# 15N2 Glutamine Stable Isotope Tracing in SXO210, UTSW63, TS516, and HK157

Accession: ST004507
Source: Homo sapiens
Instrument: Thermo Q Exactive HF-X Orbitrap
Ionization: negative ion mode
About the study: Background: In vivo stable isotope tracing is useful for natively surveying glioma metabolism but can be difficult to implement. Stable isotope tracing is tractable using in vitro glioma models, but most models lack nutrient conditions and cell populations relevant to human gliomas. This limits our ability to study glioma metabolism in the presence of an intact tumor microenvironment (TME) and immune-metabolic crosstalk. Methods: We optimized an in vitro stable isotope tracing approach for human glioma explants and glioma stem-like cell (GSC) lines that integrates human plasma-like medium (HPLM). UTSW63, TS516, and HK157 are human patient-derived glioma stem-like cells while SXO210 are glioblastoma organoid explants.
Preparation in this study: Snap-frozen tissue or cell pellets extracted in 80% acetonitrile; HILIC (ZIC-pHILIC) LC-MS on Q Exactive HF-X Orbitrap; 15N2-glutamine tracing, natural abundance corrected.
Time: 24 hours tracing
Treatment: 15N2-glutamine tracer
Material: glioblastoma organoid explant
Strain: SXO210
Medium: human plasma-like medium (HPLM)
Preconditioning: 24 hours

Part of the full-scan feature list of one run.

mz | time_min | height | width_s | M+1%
121.029 | 1.09 | 1.3e7 | 9 | 8
101.024 | 1.09 | 1.4e6 | 6 | -
738.345 | 1.09 | 1.3e6 | 5 | -
710.314 | 1.09 | 9.7e5 | 3 | -
766.376 | 1.09 | 8.6e5 | 6 | -
374.245 | 1.11 | 1.3e7 | 8 | 22
298.943 | 1.11 | 1.1e7 | 6 | 4
119.035 | 1.11 | 5.2e6 | 12 | -
101.061 | 1.11 | 5.0e6 | 17 | -
123.902 | 1.11 | 4.4e6 | 7 | -
832.324 | 1.11 | 3.5e6 | 6 | 32
305.248 | 1.11 | 2.1e6 | 14 | 32
125.900 | 1.11 | 1.5e6 | 12 | -
242.176 | 1.11 | 1.1e6 | 10 | -
205.160 | 1.11 | 1.0e6 | 9 | -
331.264 | 1.11 | 9.8e5 | 7 | 30
283.354 | 1.11 | 9.6e5 | 8 | 25
367.358 | 1.11 | 9.3e5 | 10 | 27
125.899 | 1.11 | 7.6e5 | 23 | -
165.019 | 1.13 | 6.0e7 | 31 | 7
135.945 | 1.13 | 4.7e7 | 14 | 3
325.184 | 1.13 | 4.4e7 | 8 | 18
265.148 | 1.13 | 4.1e7 | 7 | 12
311.168 | 1.13 | 4.1e7 | 8 | 16
339.200 | 1.13 | 3.7e7 | 8 | 19
163.061 | 1.13 | 1.1e7 | 19 | 6
293.179 | 1.13 | 9.5e6 | 7 | 15
116.928 | 1.13 | 8.4e6 | 10 | -
312.291 | 1.13 | 7.9e6 | 8 | 21
303.233 | 1.13 | 6.0e6 | 12 | 25
96.970 | 1.13 | 5.4e6 | 43 | -
139.007 | 1.13 | 2.6e6 | 11 | -
282.280 | 1.13 | 2.4e6 | 7 | 15
89.043 | 1.13 | 1.9e6 | 22 | -
309.174 | 1.13 | 1.8e6 | 8 | -
162.893 | 1.13 | 1.8e6 | 7 | -
421.226 | 1.13 | 1.8e6 | 9 | 37
239.059 | 1.13 | 1.6e6 | 12 | -
168.989 | 1.13 | 1.6e6 | 8 | -
96.960 | 1.13 | 1.4e6 | 62 | -
109.942 | 1.13 | 1.3e6 | 22 | -
473.282 | 1.13 | 1.2e6 | 9 | 26
337.205 | 1.13 | 1.2e6 | 7 | -
321.210 | 1.13 | 1.1e6 | 11 | -
160.892 | 1.13 | 1.1e6 | 6 | -
353.200 | 1.13 | 1.1e6 | 9 | -
132.868 | 1.13 | 1.0e6 | 8 | -
183.012 | 1.13 | 9.7e5 | 5 | -
98.967 | 1.13 | 9.0e5 | 7 | -
218.986 | 1.13 | 8.5e5 | 8 | -
435.957 | 1.13 | 8.2e5 | 6 | -
516.029 | 1.13 | 8.0e5 | 8 | -
311.974 | 1.13 | 7.9e5 | 7 | -
352.997 | 1.13 | 7.6e5 | 10 | -
161.894 | 1.13 | 7.4e5 | 7 | -
187.097 | 1.13 | 7.1e5 | 12 | -
281.143 | 1.13 | 6.8e5 | 7 | -
283.264 | 1.15 | 1.6e8 | 8 | 19
94.981 | 1.15 | 5.9e7 | 10 | -
297.153 | 1.15 | 1.5e7 | 7 | 15
236.096 | 1.15 | 5.9e6 | 10 | 9
327.233 | 1.15 | 1.9e6 | 10 | 32
249.153 | 1.15 | 1.6e6 | 9 | -
279.163 | 1.15 | 1.3e6 | 7 | -
307.195 | 1.15 | 1.2e6 | 9 | -
91.022 | 1.15 | 1.2e6 | 20 | -
332.174 | 1.15 | 9.9e5 | 11 | 40
164.061 | 1.15 | 8.9e5 | 22 | -
379.252 | 1.15 | 8.7e5 | 11 | -
89.024 | 1.15 | 8.7e5 | 55 | -
467.629 | 1.15 | 8.7e5 | 6 | -
499.364 | 1.15 | 7.8e5 | 7 | -
769.502 | 1.15 | 7.1e5 | 6 | -
255.233 | 1.17 | 2.0e8 | 7 | 16
281.248 | 1.17 | 2.0e7 | 14 | 18
105.960 | 1.17 | 5.9e6 | 11 | -
279.233 | 1.17 | 4.8e6 | 14 | 18
269.248 | 1.17 | 3.2e6 | 14 | 18
96.977 | 1.17 | 1.9e6 | 12 | -
87.045 | 1.17 | 1.4e6 | 190 | -
351.221 | 1.17 | 1.3e6 | 12 | 19
346.033 | 1.17 | 1.1e6 | 9 | -
156.895 | 1.17 | 1.0e6 | 28 | -
225.280 | 1.17 | 9.2e5 | 8 | -
253.217 | 1.18 | 4.5e6 | 14 | 19
301.217 | 1.18 | 2.0e6 | 14 | -
159.894 | 1.18 | 1.1e6 | 28 | -
83.025 | 1.18 | 7.0e5 | 10 | -
76.970 | 1.20 | 8.1e6 | 9 | -
774.545 | 1.20 | 1.8e6 | 15 | 69
820.571 | 1.20 | 1.5e6 | 17 | -
746.513 | 1.20 | 1.5e6 | 12 | 59
255.307 | 1.20 | 1.2e6 | 12 | 29
223.028 | 1.20 | 1.1e6 | 16 | -
283.351 | 1.20 | 9.1e5 | 11 | -
818.556 | 1.20 | 7.2e5 | 15 | -
773.533 | 1.20 | 6.8e5 | 12 | -
241.217 | 1.22 | 5.0e6 | 14 | 16
255.225 | 1.22 | 1.6e6 | 11 | -
165.058 | 1.22 | 8.9e5 | 7 | -
